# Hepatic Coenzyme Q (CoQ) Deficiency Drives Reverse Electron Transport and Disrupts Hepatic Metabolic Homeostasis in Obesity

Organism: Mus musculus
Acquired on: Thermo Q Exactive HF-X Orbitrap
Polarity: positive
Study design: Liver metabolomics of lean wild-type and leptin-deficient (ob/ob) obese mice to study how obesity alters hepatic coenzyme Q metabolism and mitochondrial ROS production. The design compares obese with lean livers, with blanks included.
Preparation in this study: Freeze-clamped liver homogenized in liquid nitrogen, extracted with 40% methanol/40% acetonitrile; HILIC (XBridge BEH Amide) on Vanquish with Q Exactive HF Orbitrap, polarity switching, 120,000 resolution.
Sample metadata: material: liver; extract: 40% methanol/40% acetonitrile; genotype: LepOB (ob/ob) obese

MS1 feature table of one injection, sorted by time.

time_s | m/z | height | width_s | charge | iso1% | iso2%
413 | 332.039 | 4.8e4 | 13 | - | - | -
413 | 180.087 | 4.7e4 | 7 | - | - | -
413 | 97.029 | 4.5e4 | 7 | - | - | -
413 | 441.092 | 4.5e4 | 7 | - | - | -
413 | 85.029 | 4.4e4 | 7 | - | - | -
413 | 155.070 | 3.1e4 | 29 | - | - | -
413 | 189.074 | 3.0e4 | 39 | - | - | -
413 | 307.102 | 3.0e4 | 5 | - | - | -
413 | 471.070 | 3.0e4 | 8 | - | - | -
413 | 447.109 | 2.9e4 | 5 | - | - | -
413 | 337.143 | 2.8e4 | 13 | - | - | -
413 | 263.056 | 2.6e4 | 15 | - | - | -
413 | 409.069 | 2.5e4 | 7 | - | - | -
413 | 284.134 | 2.4e4 | 25 | - | - | -
413 | 243.134 | 2.3e4 | 17 | - | - | -
413 | 334.137 | 2.0e4 | 5 | - | - | -
413 | 287.092 | 1.8e4 | 18 | - | - | -
413 | 83.086 | 1.8e4 | 48 | - | - | -
413 | 336.153 | 1.6e4 | 16 | - | - | -
413 | 213.153 | 1.6e4 | 35 | - | - | -
413 | 277.072 | 1.6e4 | 13 | - | - | -
413 | 165.102 | 1.5e4 | 26 | - | - | -
414 | 402.098 | 1.7e4 | 20 | - | - | -
414 | 113.060 | 1.6e4 | 43 | - | - | -
415 | 131.082 | 1.9e5 | 7 | - | - | -
415 | 276.156 | 1.2e5 | 7 | - | - | -
415 | 422.106 | 4.2e4 | 8 | - | - | -
415 | 169.127 | 1.9e4 | 33 | - | - | -
417 | 229.155 | 8.2e4 | 9 | - | - | -
417 | 413.266 | 4.5e4 | 29 | - | - | -
417 | 235.982 | 4.3e4 | 10 | - | - | -
417 | 189.010 | 4.0e4 | 99 | - | - | -
417 | 277.993 | 3.8e4 | 9 | - | - | -
417 | 381.298 | 2.4e4 | 27 | - | - | -
417 | 250.993 | 2.4e4 | 7 | - | - | -
417 | 203.053 | 2.2e4 | 27 | - | - | -
417 | 125.108 | 2.0e4 | 39 | - | - | -
417 | 304.061 | 1.8e4 | 16 | - | - | -
417 | 113.071 | 1.8e4 | 7 | - | - | -
417 | 316.965 | 1.7e4 | 7 | - | - | -
418 | 120.004 | 8.1e4 | 9 | - | - | -
418 | 144.951 | 5.4e4 | 18 | - | - | -
418 | 259.943 | 4.3e4 | 12 | - | - | -
418 | 331.932 | 3.9e4 | 10 | - | - | -
418 | 316.176 | 3.7e4 | 9 | - | - | -
418 | 195.990 | 3.5e4 | 9 | - | - | -
418 | 191.980 | 3.4e4 | 8 | - | - | -
418 | 219.951 | 3.1e4 | 9 | - | - | -
418 | 351.100 | 2.9e4 | 18 | - | - | -
418 | 301.954 | 2.8e4 | 10 | - | - | -
418 | 225.968 | 2.5e4 | 7 | - | - | -
418 | 193.972 | 2.2e4 | 10 | - | - | -
418 | 174.008 | 2.1e4 | 9 | - | - | -
418 | 322.982 | 2.1e4 | 5 | - | - | -
418 | 231.066 | 2.1e4 | 22 | - | - | -
418 | 145.097 | 2.0e4 | 20 | - | - | -
418 | 206.118 | 1.9e4 | 34 | - | - | -
418 | 241.059 | 1.7e4 | 27 | - | - | -
418 | 144.064 | 1.6e4 | 14 | - | - | -
418 | 132.965 | 1.5e4 | 20 | - | - | -
419 | 147.077 | 1.6e5 | 8 | - | - | -
419 | 169.059 | 5.4e4 | 5 | - | - | -
419 | 265.960 | 5.3e4 | 10 | - | - | -
419 | 159.996 | 3.6e4 | 13 | - | - | -
419 | 325.915 | 2.6e4 | 8 | - | - | -
419 | 314.147 | 2.1e4 | 33 | - | - | -
419 | 429.240 | 2.0e4 | 31 | - | - | -
419 | 365.908 | 1.9e4 | 7 | - | - | -
419 | 341.946 | 1.8e4 | 8 | - | - | -
419 | 293.103 | 1.6e4 | 31 | - | - | -
421 | 86.061 | 1.5e5 | 7 | - | - | -
421 | 232.170 | 1.7e4 | 18 | - | - | -
421 | 168.150 | 1.7e4 | 9 | - | - | -
421 | 170.118 | 1.5e4 | 17 | - | - | -
421 | 118.123 | 1.5e4 | 31 | - | - | -
422 | 258.110 | 4.9e4 | 7 | - | - | -
422 | 407.918 | 1.5e4 | 7 | - | - | -
423 | 220.106 | 1.8e5 | 8 | - | - | -
423 | 299.058 | 1.6e5 | 9 | - | - | -
423 | 236.080 | 7.0e4 | 9 | - | - | -
424 | 194.079 | 3.4e4 | 31 | - | - | -
424 | 162.088 | 2.9e4 | 7 | - | - | -
424 | 178.142 | 1.5e4 | 35 | - | - | -
426 | 115.095 | 1.7e5 | 24 | - | - | -
426 | 302.160 | 4.3e4 | 8 | - | - | -
426 | 174.113 | 2.5e4 | 10 | - | - | -
426 | 334.865 | 2.4e4 | 9 | - | - | -
426 | 112.087 | 2.2e4 | 38 | - | - | -
426 | 273.921 | 1.9e4 | 17 | - | - | -
426 | 290.884 | 1.6e4 | 13 | - | - | -
426 | 239.082 | 1.6e4 | 20 | - | - | -
427 | 194.118 | 1.9e5 | 82 | - | - | -
427 | 74.061 | 8.7e4 | 15 | - | - | -
427 | 144.950 | 6.3e4 | 9 | - | - | -
427 | 393.298 | 5.2e4 | 34 | - | - | -
427 | 231.171 | 4.4e4 | 8 | - | - | -
427 | 278.938 | 3.6e4 | 78 | - | - | -
427 | 195.073 | 1.9e4 | 100 | - | - | -
427 | 157.084 | 1.9e4 | 34 | - | - | -
427 | 276.196 | 1.8e4 | 9 | - | - | -
427 | 181.982 | 1.7e4 | 12 | - | - | -
427 | 170.081 | 1.7e4 | 5 | - | - | -
427 | 302.145 | 1.7e4 | 34 | - | - | -
427 | 296.918 | 1.6e4 | 13 | - | - | -
427 | 308.886 | 1.6e4 | 10 | - | - | -
428 | 274.942 | 1.5e5 | 114 | 1 | 11 | 85
428 | 212.897 | 1.2e5 | 59 | - | - | -
428 | 152.100 | 9.9e4 | 57 | - | - | -
428 | 130.159 | 9.4e4 | 142 | - | - | -
428 | 116.071 | 6.7e4 | 8 | - | - | -
428 | 335.126 | 4.8e4 | 34 | - | - | -
428 | 129.053 | 4.4e4 | 35 | - | - | -
428 | 98.061 | 4.0e4 | 7 | - | - | -
428 | 175.083 | 3.5e4 | 12 | - | - | -
428 | 214.895 | 3.3e4 | 22 | - | - | -
428 | 345.002 | 2.6e4 | 54 | - | - | -
428 | 269.994 | 2.3e4 | 10 | - | - | -
428 | 164.092 | 2.2e4 | 8 | - | - | -
428 | 302.206 | 2.1e4 | 48 | - | - | -
428 | 320.918 | 1.6e4 | 10 | - | - | -
430 | 210.899 | 1.6e5 | 58 | - | - | -
430 | 274.910 | 8.1e4 | 12 | - | - | -
430 | 164.030 | 7.9e4 | 12 | - | - | -
430 | 268.893 | 6.0e4 | 13 | - | - | -
430 | 310.904 | 5.0e4 | 12 | - | - | -
430 | 179.035 | 4.2e4 | 9 | - | - | -
430 | 173.129 | 3.5e4 | 9 | - | - | -
430 | 318.900 | 3.1e4 | 13 | - | - | -
430 | 261.110 | 2.7e4 | 34 | - | - | -
430 | 189.123 | 2.4e4 | 6 | - | - | -
430 | 219.987 | 2.1e4 | 7 | - | - | -
430 | 171.113 | 1.7e4 | 7 | - | - | -
431 | 229.034 | 2.6e4 | 45 | - | - | -
431 | 241.156 | 2.5e4 | 16 | - | - | -
432 | 195.088 | 2.3e4 | 51 | - | - | -
434 | 236.917 | 8.2e4 | 92 | - | - | -
434 | 322.848 | 6.3e4 | 88 | - | - | -
434 | 430.162 | 5.1e4 | 15 | - | - | -
434 | 145.061 | 4.1e4 | 5 | - | - | -
434 | 80.050 | 2.8e4 | 32 | - | - | -
434 | 549.125 | 2.3e4 | 12 | - | - | -
434 | 239.216 | 1.5e4 | 43 | - | - | -
435 | 695.194 | 1.9e5 | 10 | 1 | 31 | -
435 | 207.014 | 1.8e5 | 11 | - | - | -
435 | 102.056 | 1.4e5 | 22 | - | - | -
435 | 608.160 | 1.3e5 | 9 | 2 | 46 | -
435 | 245.045 | 1.1e5 | 13 | - | - | -
435 | 170.056 | 1.0e5 | 11 | - | - | -
435 | 162.993 | 9.4e4 | 33 | - | - | -
435 | 389.258 | 7.0e4 | 399 | - | - | -
435 | 605.151 | 5.6e4 | 9 | 2 | 50 | -
435 | 527.644 | 3.7e4 | 10 | - | - | -
435 | 270.010 | 3.3e4 | 11 | - | - | -
435 | 179.118 | 3.2e4 | 125 | - | - | -
435 | 244.023 | 2.9e4 | 9 | - | - | -
435 | 293.146 | 2.8e4 | 7 | - | - | -
435 | 196.155 | 2.5e4 | 55 | - | - | -
435 | 179.126 | 2.0e4 | 131 | - | - | -
435 | 241.059 | 1.9e4 | 39 | - | - | -
435 | 85.053 | 1.9e4 | 10 | - | - | -
435 | 236.910 | 1.9e4 | 19 | - | - | -
435 | 284.207 | 1.6e4 | 12 | - | - | -
436 | 208.998 | 1.9e5 | 11 | - | - | -
436 | 689.177 | 1.8e5 | 9 | - | - | -
436 | 331.092 | 1.7e5 | 11 | - | - | -
436 | 440.108 | 1.7e5 | 8 | 2 | 30 | -
436 | 353.074 | 1.6e5 | 12 | - | - | -
436 | 505.161 | 1.2e5 | 10 | 1 | 23 | -
436 | 477.162 | 1.1e5 | 9 | - | - | -
436 | 268.012 | 9.0e4 | 10 | - | - | -
436 | 168.006 | 7.1e4 | 11 | - | - | -
436 | 437.100 | 5.9e4 | 7 | - | - | -
436 | 328.205 | 5.8e4 | 337 | - | - | -
436 | 250.025 | 5.8e4 | 12 | - | - | -
436 | 354.060 | 5.6e4 | 6 | - | - | -
436 | 376.041 | 4.8e4 | 10 | - | - | -
436 | 513.143 | 4.6e4 | 9 | - | - | -
436 | 85.029 | 4.1e4 | 11 | - | - | -
436 | 695.695 | 3.2e4 | 6 | - | - | -
436 | 120.983 | 2.7e4 | 45 | - | - | -
436 | 378.039 | 2.3e4 | 6 | - | - | -
436 | 189.998 | 2.1e4 | 58 | - | - | -
436 | 145.047 | 2.0e4 | 10 | - | - | -
436 | 267.089 | 1.9e4 | 15 | - | - | -
436 | 745.668 | 1.8e4 | 6 | - | - | -
437 | 524.134 | 1.9e5 | 10 | 2 | 40 | -
437 | 176.128 | 1.6e5 | 7 | - | - | -
437 | 499.144 | 1.5e5 | 10 | 1 | 21 | -
437 | 692.186 | 8.9e4 | 9 | 2 | 50 | -
437 | 210.997 | 8.3e4 | 11 | - | - | -
437 | 220.895 | 7.5e4 | 61 | - | - | -
437 | 164.991 | 4.9e4 | 32 | - | - | -
437 | 544.093 | 4.7e4 | 9 | - | - | -
437 | 161.985 | 3.7e4 | 6 | - | - | -
437 | 863.245 | 3.5e4 | 6 | - | - | -
437 | 483.179 | 3.4e4 | 9 | - | - | -
437 | 161.165 | 3.1e4 | 54 | - | - | -
437 | 252.023 | 2.9e4 | 9 | - | - | -
437 | 546.091 | 2.6e4 | 6 | - | - | -
437 | 673.212 | 2.5e4 | 7 | - | - | -
437 | 234.912 | 2.3e4 | 37 | - | - | -
437 | 85.042 | 2.0e4 | 6 | - | - | -
437 | 773.704 | 1.8e4 | 5 | - | - | -
437 | 204.019 | 1.6e4 | 10 | - | - | -
438 | 262.129 | 1.7e5 | 10 | - | - | -
438 | 145.979 | 1.6e5 | 54 | - | - | -
438 | 130.023 | 1.2e5 | 10 | - | - | -
438 | 147.044 | 1.1e5 | 10 | - | - | -
438 | 194.886 | 8.9e4 | 33 | - | - | -
438 | 358.368 | 5.9e4 | 105 | - | - | -
438 | 129.066 | 5.8e4 | 14 | - | - | -
438 | 134.089 | 5.1e4 | 17 | - | - | -
438 | 203.139 | 4.7e4 | 7 | - | - | -
438 | 521.627 | 4.1e4 | 7 | - | - | -
438 | 543.117 | 3.5e4 | 7 | - | - | -
438 | 244.061 | 3.0e4 | 11 | - | - | -
438 | 112.040 | 3.0e4 | 10 | - | - | -
438 | 779.219 | 2.9e4 | 6 | - | - | -
438 | 289.993 | 2.7e4 | 12 | - | - | -
438 | 356.058 | 2.7e4 | 6 | - | - | -
438 | 152.045 | 2.4e4 | 6 | - | - | -
438 | 269.883 | 1.7e4 | 28 | - | - | -
438 | 315.087 | 1.7e4 | 11 | - | - | -
438 | 211.181 | 1.6e4 | 25 | - | - | -
438 | 288.290 | 1.5e4 | 28 | - | - | -
439 | 252.144 | 1.5e5 | 7 | - | - | -
439 | 267.027 | 1.2e5 | 15 | - | - | -
439 | 443.117 | 1.1e5 | 11 | 2 | 31 | -
439 | 130.078 | 6.5e4 | 10 | - | - | -
439 | 147.110 | 6.2e4 | 13 | - | - | -
439 | 375.065 | 4.7e4 | 9 | - | - | -
439 | 205.130 | 3.6e4 | 12 | - | - | -
439 | 130.104 | 3.6e4 | 14 | - | - | -
439 | 146.948 | 3.5e4 | 38 | - | - | -
439 | 185.959 | 3.1e4 | 44 | - | - | -
439 | 227.053 | 3.0e4 | 10 | - | - | -
439 | 147.141 | 2.9e4 | 13 | - | - | -
439 | 275.919 | 2.3e4 | 10 | - | - | -
439 | 150.113 | 1.7e4 | 10 | - | - | -
441 | 265.887 | 8.4e4 | 33 | - | - | -
441 | 203.034 | 4.1e4 | 12 | - | - | -
441 | 171.993 | 3.6e4 | 25 | - | - | -
441 | 273.043 | 3.4e4 | 20 | - | - | -
441 | 246.998 | 3.2e4 | 12 | - | - | -
441 | 147.175 | 2.6e4 | 10 | - | - | -
441 | 253.239 | 2.5e4 | 50 | - | - | -
441 | 535.128 | 2.3e4 | 10 | - | - | -
441 | 193.131 | 1.9e4 | 10 | - | - | -
442 | 145.015 | 7.8e4 | 19 | - | - | -
442 | 192.888 | 7.7e4 | 82 | - | - | -
442 | 222.893 | 6.6e4 | 53 | - | - | -
442 | 375.057 | 5.1e4 | 13 | - | - | -
442 | 343.004 | 4.0e4 | 17 | - | - | -
442 | 147.013 | 3.7e4 | 21 | - | - | -
442 | 215.126 | 2.8e4 | 8 | - | - | -
442 | 257.073 | 2.7e4 | 36 | - | - | -
442 | 298.187 | 2.4e4 | 49 | - | - | -
442 | 295.098 | 2.4e4 | 79 | - | - | -
443 | 212.150 | 1.7e5 | 87 | - | - | -
443 | 267.885 | 7.1e4 | 35 | - | - | -
443 | 101.060 | 6.5e4 | 8 | - | - | -
443 | 225.016 | 6.2e4 | 15 | - | - | -
443 | 588.111 | 4.9e4 | 9 | - | - | -
443 | 464.117 | 4.6e4 | 5 | - | - | -
443 | 221.111 | 3.8e4 | 139 | - | - | -
443 | 172.988 | 3.7e4 | 20 | - | - | -
443 | 144.919 | 2.7e4 | 37 | - | - | -
443 | 103.975 | 2.0e4 | 27 | - | - | -
443 | 273.921 | 2.0e4 | 9 | - | - | -
445 | 289.008 | 4.0e4 | 13 | - | - | -
445 | 426.161 | 3.6e4 | 6 | - | - | -
445 | 290.988 | 2.8e4 | 13 | - | - | -
445 | 197.130 | 2.6e4 | 49 | - | - | -
446 | 616.194 | 6.5e4 | 8 | - | - | -
446 | 280.007 | 4.3e4 | 9 | - | - | -
446 | 464.108 | 3.5e4 | 6 | - | - | -
446 | 470.125 | 3.5e4 | 8 | - | - | -
446 | 142.006 | 2.3e4 | 18 | - | - | -
446 | 178.036 | 2.1e4 | 19 | - | - | -
446 | 118.066 | 2.0e4 | 36 | - | - | -
446 | 173.992 | 1.8e4 | 30 | - | - | -
447 | 320.032 | 1.5e5 | 6 | - | - | -
447 | 705.246 | 1.2e5 | 6 | 1 | 21 | -
447 | 125.000 | 1.0e5 | 5 | - | - | -
447 | 361.059 | 9.7e4 | 6 | - | - | -
447 | 442.126 | 5.7e4 | 8 | - | - | -
447 | 326.844 | 4.4e4 | 79 | - | - | -
447 | 451.990 | 4.3e4 | 5 | - | - | -
447 | 492.669 | 4.1e4 | 6 | - | - | -
447 | 187.004 | 3.3e4 | 26 | - | - | -
447 | 263.135 | 2.3e4 | 19 | - | - | -
447 | 284.207 | 2.2e4 | 12 | - | - | -
447 | 187.957 | 2.1e4 | 22 | - | - | -
449 | 356.078 | 1.8e5 | 8 | - | - | -
449 | 362.095 | 1.4e5 | 9 | 1 | 14 | -
449 | 316.163 | 1.2e5 | 8 | - | - | -
449 | 537.697 | 1.1e5 | 5 | - | - | -
449 | 378.060 | 9.6e4 | 6 | - | - | -
449 | 322.030 | 7.9e4 | 6 | - | - | -
449 | 204.058 | 7.7e4 | 8 | - | - | -
449 | 86.097 | 6.5e4 | 9 | - | - | -
449 | 665.747 | 6.5e4 | 5 | - | - | -
449 | 559.178 | 5.8e4 | 7 | - | - | -
449 | 277.084 | 5.3e4 | 6 | - | - | -
449 | 240.181 | 5.2e4 | 25 | - | - | -
449 | 281.089 | 5.1e4 | 12 | - | - | -
449 | 410.963 | 4.0e4 | 6 | - | - | -
449 | 408.965 | 3.9e4 | 6 | - | - | -
449 | 449.991 | 3.8e4 | 6 | - | - | -
449 | 363.057 | 3.8e4 | 6 | - | - | -
449 | 362.084 | 3.0e4 | 5 | - | - | -
449 | 205.170 | 3.0e4 | 297 | - | - | -
449 | 105.105 | 2.9e4 | 7 | - | - | -
449 | 619.198 | 2.7e4 | 5 | - | - | -
449 | 257.089 | 2.2e4 | 5 | - | - | -
450 | 302.074 | 1.2e5 | 9 | - | - | -
450 | 198.974 | 1.0e5 | 9 | - | - | -
450 | 371.228 | 5.4e4 | 74 | - | - | -
450 | 360.124 | 4.8e4 | 8 | - | - | -
450 | 336.050 | 4.5e4 | 8 | - | - | -
450 | 90.527 | 3.4e4 | 12 | - | - | -
450 | 286.918 | 3.3e4 | 10 | - | - | -
450 | 259.138 | 3.1e4 | 5 | - | - | -
450 | 342.113 | 2.7e4 | 8 | - | - | -
450 | 126.022 | 2.3e4 | 84 | - | - | -
450 | 346.233 | 2.2e4 | 58 | - | - | -
450 | 178.142 | 1.9e4 | 89 | - | - | -
450 | 324.056 | 1.9e4 | 8 | - | - | -
451 | 247.129 | 7.9e4 | 9 | - | - | -
451 | 324.846 | 7.7e4 | 91 | - | - | -
451 | 241.030 | 3.3e4 | 12 | - | - | -
451 | 400.117 | 2.5e4 | 10 | - | - | -
451 | 243.134 | 2.2e4 | 16 | - | - | -
451 | 298.070 | 2.2e4 | 9 | - | - | -
451 | 140.107 | 1.8e4 | 53 | - | - | -
451 | 359.372 | 1.7e4 | 23 | - | - | -
451 | 276.196 | 1.6e4 | 30 | - | - | -
453 | 132.077 | 1.6e4 | 5 | - | - | -
453 | 153.101 | 1.6e4 | 10 | - | - | -
454 | 97.992 | 1.3e5 | 92 | - | - | -
454 | 233.150 | 8.2e4 | 7 | - | - | -
454 | 274.975 | 2.2e4 | 12 | - | - | -
454 | 94.066 | 1.7e4 | 9 | - | - | -
455 | 204.019 | 2.3e4 | 13 | - | - | -
455 | 195.173 | 1.7e4 | 58 | - | - | -
455 | 252.993 | 1.7e4 | 12 | - | - | -
456 | 150.014 | 9.4e4 | 12 | - | - | -
456 | 185.033 | 5.6e4 | 19 | - | - | -
456 | 90.056 | 1.7e4 | 29 | - | - | -
456 | 80.050 | 1.5e4 | 8 | - | - | -
458 | 198.124 | 1.7e5 | 6 | - | - | -
458 | 154.134 | 4.5e4 | 8 | - | - | -
458 | 220.106 | 4.4e4 | 8 | - | - | -
458 | 255.978 | 2.8e4 | 9 | - | - | -
458 | 171.996 | 2.6e4 | 10 | - | - | -
458 | 125.108 | 2.3e4 | 324 | - | - | -
458 | 247.982 | 2.1e4 | 10 | - | - | -
458 | 205.972 | 1.9e4 | 9 | - | - | -
458 | 183.990 | 1.9e4 | 8 | - | - | -
458 | 295.971 | 1.7e4 | 6 | - | - | -
458 | 311.936 | 1.6e4 | 5 | - | - | -
459 | 318.901 | 2.0e4 | 13 | - | - | -
459 | 159.996 | 1.8e4 | 8 | - | - | -
459 | 196.885 | 1.5e4 | 33 | - | - | -
460 | 250.892 | 2.0e4 | 8 | - | - | -
460 | 340.883 | 2.0e4 | 10 | - | - | -
460 | 288.145 | 1.9e4 | 20 | - | - | -
461 | 179.064 | 3.8e4 | 453 | - | - | -
461 | 257.073 | 1.7e4 | 17 | - | - | -
463 | 276.145 | 1.9e5 | 9 | 1 | 15 | -
463 | 130.087 | 5.0e4 | 8 | - | - | -
463 | 304.140 | 3.9e4 | 8 | - | - | -
464 | 168.123 | 1.7e5 | 7 | - | - | -
464 | 265.116 | 6.3e4 | 67 | - | - | -
464 | 120.066 | 5.1e4 | 9 | - | - | -
464 | 189.087 | 3.8e4 | 8 | - | - | -
464 | 397.125 | 3.3e4 | 9 | - | - | -
464 | 381.957 | 1.8e4 | 8 | - | - | -
464 | 138.092 | 1.6e4 | 8 | - | - | -
464 | 287.093 | 1.5e4 | 29 | - | - | -
465 | 281.096 | 6.1e4 | 9 | - | - | -
465 | 220.957 | 5.9e4 | 8 | - | - | -
465 | 144.951 | 4.6e4 | 37 | - | - | -
465 | 254.011 | 4.5e4 | 7 | - | - | -
465 | 290.160 | 4.4e4 | 11 | - | - | -
465 | 275.993 | 3.5e4 | 8 | - | - | -
465 | 289.072 | 3.5e4 | 15 | - | - | -
465 | 342.031 | 2.8e4 | 7 | - | - | -
465 | 98.985 | 2.6e4 | 8 | - | - | -
465 | 407.111 | 2.4e4 | 12 | - | - | -
465 | 241.156 | 2.0e4 | 21 | - | - | -
465 | 288.916 | 1.9e4 | 28 | - | - | -
465 | 357.996 | 1.8e4 | 8 | - | - | -
465 | 236.911 | 1.7e4 | 35 | - | - | -
465 | 315.087 | 1.7e4 | 20 | - | - | -
467 | 195.003 | 8.0e4 | 8 | - | - | -
467 | 430.163 | 6.6e4 | 8 | - | - | -
467 | 176.993 | 5.9e4 | 8 | - | - | -
467 | 475.084 | 5.7e4 | 5 | - | - | -
467 | 497.066 | 5.5e4 | 7 | - | - | -
